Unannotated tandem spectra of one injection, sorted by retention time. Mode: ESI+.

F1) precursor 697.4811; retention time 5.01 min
{"mass": [514.4609,638.4507], "y": [55,100]}

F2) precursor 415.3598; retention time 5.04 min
{"mass": [85.0641,88.1142,119.0843,135.0772,151.0733,177.0890,191.1060,205.1246,302.1516,311.3006,341.3107,397.2891,398.3625,415.3607], "y": [8,9,20,7,40,10,11,9,5,6,35,6,8,100]}

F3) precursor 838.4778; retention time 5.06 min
{"mass": [165.0896,166.0994,430.3824,431.3783,638.4334,697.5266,698.5239,778.5087,779.4957,780.5271,780.5539,780.5815,807.5385,838.4860], "y": [4,3,5,6,8,12,15,3,9,3,4,4,3,100]}

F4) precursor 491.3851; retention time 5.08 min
{"mass": [59.0620,100.1155,101.0695,101.1067,357.2982,491.3889], "y": [26,5,2,14,5,100]}

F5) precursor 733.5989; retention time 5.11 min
{"mass": [184.0723,675.5444,733.5955], "y": [22,100,21]}

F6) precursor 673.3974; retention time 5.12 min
{"mass": [184.0673,614.1640,614.1962,655.5790,673.4036], "y": [75,12,48,12,100]}

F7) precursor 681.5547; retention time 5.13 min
{"mass": [59.0623,468.4561,468.4852,474.4539,498.4853,509.1743,509.1983,565.2438,621.3119,622.4774,664.4584,681.5514], "y": [1,1,1,1,12,2,1,3,17,27,3,100]}

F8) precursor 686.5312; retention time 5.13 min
{"mass": [113.1334,149.0225,167.0334,184.0728,205.0901,261.1460,279.1612,391.2835,514.4633,638.4528,638.4736,675.5460,676.5446,686.5280], "y": [6,38,7,20,9,4,35,100,14,18,5,73,7,35]}

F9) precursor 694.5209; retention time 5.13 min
{"mass": [301.1389,407.2533,474.4767,492.4794,493.4924,579.5355,654.4080,654.4574,664.9742,694.5203], "y": [2,2,5,9,3,70,3,2,3,100]}

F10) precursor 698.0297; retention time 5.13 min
{"mass": [146.9826,514.4579,515.4645,638.4530,639.4551,698.0214], "y": [3,54,56,78,100,8]}

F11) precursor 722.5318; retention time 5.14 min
{"mass": [101.1102,102.1258,184.0722,221.1793,467.3631,539.4628,607.5865,621.2758,621.2957,621.3154,705.4650,705.5268,720.2161,722.5251], "y": [1,2,10,1,1,1,1,1,1,1,1,1,1,100]}

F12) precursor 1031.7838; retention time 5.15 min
{"mass": [638.4435,697.5203,1031.7875], "y": [24,21,100]}

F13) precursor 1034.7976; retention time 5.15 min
{"mass": [413.2678,414.2701,514.4581,638.4774,644.2772,644.3016,644.3240,697.5042,697.5299,697.5704,698.5224,1003.9476,1031.2089,1034.7916], "y": [31,34,20,36,27,22,26,24,100,19,76,14,14,68]}

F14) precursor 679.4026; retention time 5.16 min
{"mass": [59.0624,184.0722,185.0760], "y": [29,100,20]}

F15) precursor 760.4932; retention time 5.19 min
{"mass": [184.0726,185.0753,700.4929,701.5543,701.5771,702.5646,743.5535], "y": [47,4,8,5,3,100,6]}

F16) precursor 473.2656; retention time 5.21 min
{"mass": [59.0623,119.0866,231.0051,301.1429,361.0975,413.2696,414.2748,415.2730,417.1647,417.2542,441.3349,456.4035,456.4246,473.2650], "y": [11,1,1,8,2,25,1,1,13,1,3,7,2,100]}

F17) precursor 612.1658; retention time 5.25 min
{"mass": [207.0322,223.0626,266.9974,281.0513,297.0825,299.0658,355.0714,371.1063,373.0851,595.1366,595.5026,612.1675], "y": [14,24,10,99,61,10,93,3,11,30,4,100]}

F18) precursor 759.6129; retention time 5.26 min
{"mass": [184.0728,701.5611,759.6119], "y": [23,100,23]}

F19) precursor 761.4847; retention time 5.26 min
{"mass": [184.0724,185.0767,219.1737,632.3322,688.3988,702.5641,703.5677,723.5429,731.5217,744.4614], "y": [17,4,12,5,7,15,100,7,4,5]}

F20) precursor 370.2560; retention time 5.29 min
{"mass": [118.9207,121.1062,133.1074,162.9447,184.0773,222.0229,262.2437,262.2558,353.2255,353.3384,353.3529,361.2529,361.7490,370.2584], "y": [4,2,2,22,4,11,2,15,3,13,3,31,8,100]}

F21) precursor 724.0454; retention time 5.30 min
{"mass": [540.4771,541.4809,664.4697,665.4730,724.0446], "y": [61,59,71,100,11]}

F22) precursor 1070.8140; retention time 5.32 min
{"mass": [518.5096,643.3149,680.4161,720.5463,721.0093,721.0422,723.5375,723.5580,1010.6083,1070.8021], "y": [3,4,5,20,3,13,1,22,6,100]}

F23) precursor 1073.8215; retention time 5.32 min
{"mass": [540.4743,664.4728,723.5444,724.5454,1073.8250], "y": [4,13,100,17,48]}

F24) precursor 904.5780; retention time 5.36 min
{"mass": [219.1760,361.2740,413.2740,514.5945,625.5190,626.5231,627.5290,723.5634,724.5622,799.5056,844.5369,869.5675,887.5604,904.5870], "y": [3,2,3,5,12,25,70,4,2,7,2,2,20,100]}

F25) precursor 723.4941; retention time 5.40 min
{"mass": [540.4759,664.4720], "y": [63,100]}

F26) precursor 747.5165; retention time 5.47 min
{"mass": [184.0724,301.1417,469.3631,689.5619,747.5205], "y": [22,10,6,100,7]}

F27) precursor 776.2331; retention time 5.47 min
{"mass": [184.0712,223.0629,281.0514,297.0834,341.0182,355.0698,371.1013,429.0876,445.1208,503.1085,593.4535,717.4495,741.1969,776.2337], "y": [10,5,12,5,11,30,33,18,19,12,8,12,14,100]}

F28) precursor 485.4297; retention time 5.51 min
{"mass": [59.0620,59.0764,426.3512,468.4094,485.4339], "y": [24,4,3,1,100]}

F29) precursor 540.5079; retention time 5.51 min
{"mass": [59.0618,88.1177,89.1191,436.7614,487.4575,523.4210,523.4488,540.5151], "y": [34,12,7,12,22,19,7,100]}

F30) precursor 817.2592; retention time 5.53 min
{"mass": [179.1044,184.0730,219.1755,632.3660,730.5435,752.5277,759.5865,799.4698,800.5277,800.5709,817.2591], "y": [4,10,12,4,100,4,11,5,9,4,17]}

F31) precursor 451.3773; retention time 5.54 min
{"mass": [59.0627,151.0754,165.0892,177.0891,251.1599,265.1829,279.1901,285.2239,293.2207,373.3025,391.3087,392.3539,409.3329,451.3730], "y": [9,14,15,11,5,6,6,5,8,6,10,12,23,100]}

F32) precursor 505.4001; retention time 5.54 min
{"mass": [59.0633,71.0890,115.0876,445.3448,487.4317,505.3992], "y": [17,2,2,3,3,100]}

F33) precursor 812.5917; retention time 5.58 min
{"mass": [184.0727,752.5220,754.5395,812.5916], "y": [11,4,100,65]}

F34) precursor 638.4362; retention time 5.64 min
{"mass": [88.1136,223.0517,271.2107,279.1161,335.1799,453.1234,509.1830,565.2495,621.3113,638.4366], "y": [5,4,3,4,4,7,21,15,100,28]}

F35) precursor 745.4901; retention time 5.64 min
{"mass": [163.1089,184.0752,219.1741,309.3069,310.3130,311.3055,311.3209,678.4682,685.6155,710.5402,728.4594,737.5629,738.5560], "y": [4,31,100,4,7,4,19,5,7,7,12,4,9]}

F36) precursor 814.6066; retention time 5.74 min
{"mass": [184.0729,756.5568,814.6072], "y": [11,100,29]}

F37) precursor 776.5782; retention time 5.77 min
{"mass": [184.0728,185.0822,703.5830,717.4576,718.5422,725.5744,756.5555,758.5574,776.5714], "y": [19,1,2,3,19,1,15,1,100]}

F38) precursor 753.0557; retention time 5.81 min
{"mass": [184.0734,478.3368,542.4993,619.4748,666.4839,703.5760,704.5670,725.5605,726.5628,727.5477,743.4685,753.0538], "y": [47,3,9,12,26,78,4,100,12,3,17,29]}

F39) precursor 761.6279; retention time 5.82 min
{"mass": [184.0730,703.5783,761.6298], "y": [21,100,19]}

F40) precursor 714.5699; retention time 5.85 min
{"mass": [184.0744,542.4941,573.4897,666.4869,703.5792,704.5821], "y": [17,11,100,17,54,9]}

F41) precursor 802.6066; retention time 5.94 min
{"mass": [184.0731,219.1749,619.4732,743.4654,744.5580], "y": [13,6,16,18,100]}

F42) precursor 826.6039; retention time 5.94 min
{"mass": [184.0727,643.5323,768.5545,823.9372,826.5968], "y": [11,2,35,1,100]}

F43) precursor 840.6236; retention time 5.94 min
{"mass": [184.0728,782.5701], "y": [13,100]}

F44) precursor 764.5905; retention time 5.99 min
{"mass": [184.0724,337.2733,579.5356,623.5042,706.5381,751.5749], "y": [21,7,4,100,45,4]}

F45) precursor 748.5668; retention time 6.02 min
{"mass": [184.0745,385.2781,387.2740,387.3046,430.3878,546.5162,607.4842,607.5232,690.5273,690.5531,719.0332,719.5158,745.5718,748.5740], "y": [12,1,4,1,1,7,2,3,2,2,4,1,1,100]}

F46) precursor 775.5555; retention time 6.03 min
{"mass": [184.0709,184.0803,186.0732,526.3205,695.4709,717.5648,717.5920,749.0656,754.5261,755.5248,770.5839,775.5641], "y": [10,2,2,4,5,6,36,4,4,5,1,100]}

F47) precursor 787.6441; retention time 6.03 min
{"mass": [184.0743,185.0805,727.6075,729.5912,782.5546], "y": [30,5,6,100,5]}

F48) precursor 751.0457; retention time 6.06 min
{"mass": [184.0675,185.0792,476.3194,478.3348,546.5291,549.4875,568.5033,623.4023,624.4295,692.5011,692.5570], "y": [4,4,16,4,8,6,62,7,3,100,3]}

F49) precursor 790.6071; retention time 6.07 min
{"mass": [184.0732,732.5557,790.6012], "y": [14,100,32]}

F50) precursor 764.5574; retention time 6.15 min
{"mass": [184.0731,623.5048,764.5512], "y": [12,50,100]}

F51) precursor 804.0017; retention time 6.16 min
{"mass": [146.9818,184.0727,599.5016,621.4860,745.4798,758.5737,782.5674,782.6044,783.5784], "y": [3,14,12,90,100,5,19,4,9]}

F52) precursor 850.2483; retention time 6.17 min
{"mass": [184.0797,223.0660,281.0519,297.0845,341.0175,355.0717,371.0877,371.1061,429.1035,445.1322,577.1057,815.2399,847.9109,850.2597], "y": [10,9,11,8,12,51,5,16,13,9,7,14,7,100]}

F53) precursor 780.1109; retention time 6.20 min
{"mass": [146.9823,184.0733,185.0761,575.5017,597.4880,721.4742,758.5735,759.5712,760.5787], "y": [6,47,5,17,66,99,64,100,49]}

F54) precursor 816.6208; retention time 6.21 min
{"mass": [184.0729,758.5728,816.6232], "y": [12,100,23]}

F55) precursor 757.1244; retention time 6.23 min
{"mass": [184.0731,185.0758,496.3423], "y": [100,8,7]}

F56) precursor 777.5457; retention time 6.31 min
{"mass": [184.0716,478.3293,502.2961,502.3263,575.4982,576.5193,592.5334,636.5159,637.4240,649.4180,737.4576,741.5537,758.5667,777.5447], "y": [4,7,2,11,4,1,1,2,2,3,1,1,3,100]}

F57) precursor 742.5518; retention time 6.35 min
{"mass": [184.0730,313.2756,314.2769,599.5031,600.5084,601.5121], "y": [4,4,5,9,15,100]}

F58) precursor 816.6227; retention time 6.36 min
{"mass": [184.0730,758.5714], "y": [14,100]}

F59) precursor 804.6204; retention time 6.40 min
{"mass": [184.0728,478.3242,479.3320,528.3478,579.5334,603.5400,605.5349,621.4804,663.4311,745.4672,745.4939,746.5690,784.5899,785.6090], "y": [34,10,17,14,23,9,10,33,14,15,25,100,54,10]}

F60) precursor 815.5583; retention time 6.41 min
{"mass": [146.9772,184.0711,185.0727,214.0917,528.3256,601.5253,629.5605,630.5312,630.5694,687.4297,797.6695,808.5984,815.5627], "y": [1,9,2,1,6,1,6,4,22,2,2,6,100]}

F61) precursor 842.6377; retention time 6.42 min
{"mass": [184.0728,784.5873,842.6384], "y": [10,100,22]}

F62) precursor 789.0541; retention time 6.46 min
{"mass": [184.0721,185.0759,186.0774,187.0805,604.5200,729.4842,730.4921,731.5879,731.6174,786.0980,786.5906,789.0607], "y": [100,43,44,9,4,5,4,4,11,5,5,8]}

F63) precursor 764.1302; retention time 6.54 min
{"mass": [579.5333,623.5054,705.4853], "y": [100,5,15]}

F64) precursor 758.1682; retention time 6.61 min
{"mass": [184.0730,185.0760], "y": [100,9]}

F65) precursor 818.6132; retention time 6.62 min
{"mass": [184.0736,760.5864,818.6102], "y": [23,93,100]}

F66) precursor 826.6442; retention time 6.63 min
{"mass": [184.0728,766.5957,768.5908,826.6476], "y": [18,4,100,76]}

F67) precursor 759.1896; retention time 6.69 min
{"mass": [184.0738,185.0762,186.0796], "y": [100,19,4]}

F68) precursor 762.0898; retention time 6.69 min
{"mass": [125.0000,184.0730,185.0759,186.0773,759.1603], "y": [7,100,34,7,3]}

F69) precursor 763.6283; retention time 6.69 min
{"mass": [184.0736,185.0767,186.0779,187.0808,761.1625], "y": [100,49,38,5,6]}

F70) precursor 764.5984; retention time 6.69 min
{"mass": [184.0736,185.0770,186.0778,187.0807,579.5361,762.1692,764.5977], "y": [10,5,6,1,11,1,100]}

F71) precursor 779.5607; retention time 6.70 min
{"mass": [445.2641,478.3286,504.3479,505.3466,577.5229,596.5408,651.4418,651.9139,666.2606,720.4943,720.5324,760.5684,760.6180,779.5565], "y": [2,8,10,1,5,6,4,1,1,1,7,1,2,100]}

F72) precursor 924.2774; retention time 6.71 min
{"mass": [221.0860,223.0680,266.9946,281.0522,341.0171,355.0709,371.1037,429.0883,445.1135,503.1117,593.1686,889.1992,889.2418,924.2733], "y": [2,2,3,4,5,22,19,19,12,2,2,2,10,100]}

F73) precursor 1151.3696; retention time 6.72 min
{"mass": [184.0751,599.4899,723.4755,760.5844,761.5876,781.6182,782.5678,783.5693,1151.3660], "y": [7,4,3,95,17,3,100,22,39]}

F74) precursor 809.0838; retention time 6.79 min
{"mass": [184.0736,625.5193,626.5224,749.5143,750.5124,786.6069], "y": [100,7,8,7,12,10]}

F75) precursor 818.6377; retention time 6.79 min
{"mass": [184.0730,760.5862,810.5981], "y": [50,100,71]}

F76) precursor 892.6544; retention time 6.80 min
{"mass": [184.0730,526.3162,619.5114,627.5178,627.5602,810.6072,832.5847,834.6047,892.6656], "y": [10,5,3,3,3,13,4,100,12]}

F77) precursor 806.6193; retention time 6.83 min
{"mass": [184.0725,502.3329,603.5352,651.5314,664.4468,786.5999], "y": [73,7,3,10,3,100]}

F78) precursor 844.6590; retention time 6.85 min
{"mass": [184.0726,786.6000], "y": [11,100]}

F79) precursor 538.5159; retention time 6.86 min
{"mass": [236.2368,252.2690,264.2695,281.0523,282.0513,282.2830,283.0514,417.0350,502.4909,502.5110,505.1075,520.5098,521.1306,538.5198], "y": [19,5,43,9,5,7,11,6,5,5,5,100,9,19]}

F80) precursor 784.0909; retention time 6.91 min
{"mass": [184.0731,185.0760], "y": [100,5]}

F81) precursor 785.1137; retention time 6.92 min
{"mass": [184.0732,185.0760,782.5681], "y": [100,10,4]}

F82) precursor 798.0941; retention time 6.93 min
{"mass": [184.0731,185.0767,608.5756,609.5750,625.5106,626.5231,749.5138,750.5066,786.6011,787.6038,798.0909], "y": [100,10,4,4,5,3,7,4,41,40,14]}

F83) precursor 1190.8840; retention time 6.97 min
{"mass": [259.1674,775.5909,786.5955,786.6264,787.6171,808.5933,809.6015,897.6095,1005.5939,1061.6196,1117.7130,1173.7628,1173.8027,1190.8904], "y": [89,59,82,48,45,65,49,39,38,31,100,40,76,81]}

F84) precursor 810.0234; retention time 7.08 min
{"mass": [184.0728,750.4969], "y": [100,3]}

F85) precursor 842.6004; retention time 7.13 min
{"mass": [184.0733,369.3519,657.5826,659.5392,662.6161,680.5928,680.6215,723.5460,782.6207,783.5339,784.5859,824.6660,825.4513,842.6096], "y": [3,1,1,3,1,1,1,1,5,13,13,1,1,100]}

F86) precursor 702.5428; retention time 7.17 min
{"mass": [265.2577,279.2701,311.2599,313.2742,339.2909,364.2596,390.2753,392.2898,434.2744,462.3005,561.5284,684.5255,702.5479], "y": [1,2,8,6,35,19,2,4,1,2,14,2,100]}

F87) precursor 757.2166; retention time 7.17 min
{"mass": [184.0721,614.5475,614.5861,615.5767,616.5706], "y": [100,9,18,9,77]}

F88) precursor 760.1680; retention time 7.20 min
{"mass": [124.9996,184.0730,185.0763,742.6310], "y": [3,100,13,4]}

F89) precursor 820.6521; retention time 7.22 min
{"mass": [184.0728,679.5677,762.6006], "y": [33,4,100]}

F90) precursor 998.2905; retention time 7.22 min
{"mass": [281.0548,355.0725,371.1011,371.1178,429.0872,445.1225,503.1113,579.5410,720.5576,810.5964,963.2308,963.2703,981.5600,998.2860], "y": [5,15,13,3,15,12,3,10,10,3,4,6,3,100]}

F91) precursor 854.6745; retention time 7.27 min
{"mass": [184.0738,219.1724,796.6216,854.6755], "y": [10,7,100,34]}

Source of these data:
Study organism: Homo sapiens
Run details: neuropathy: Neuropathy; clinical group: Diabetic; method: reversed-phase LC-MS QTOF positive mode
Dataset: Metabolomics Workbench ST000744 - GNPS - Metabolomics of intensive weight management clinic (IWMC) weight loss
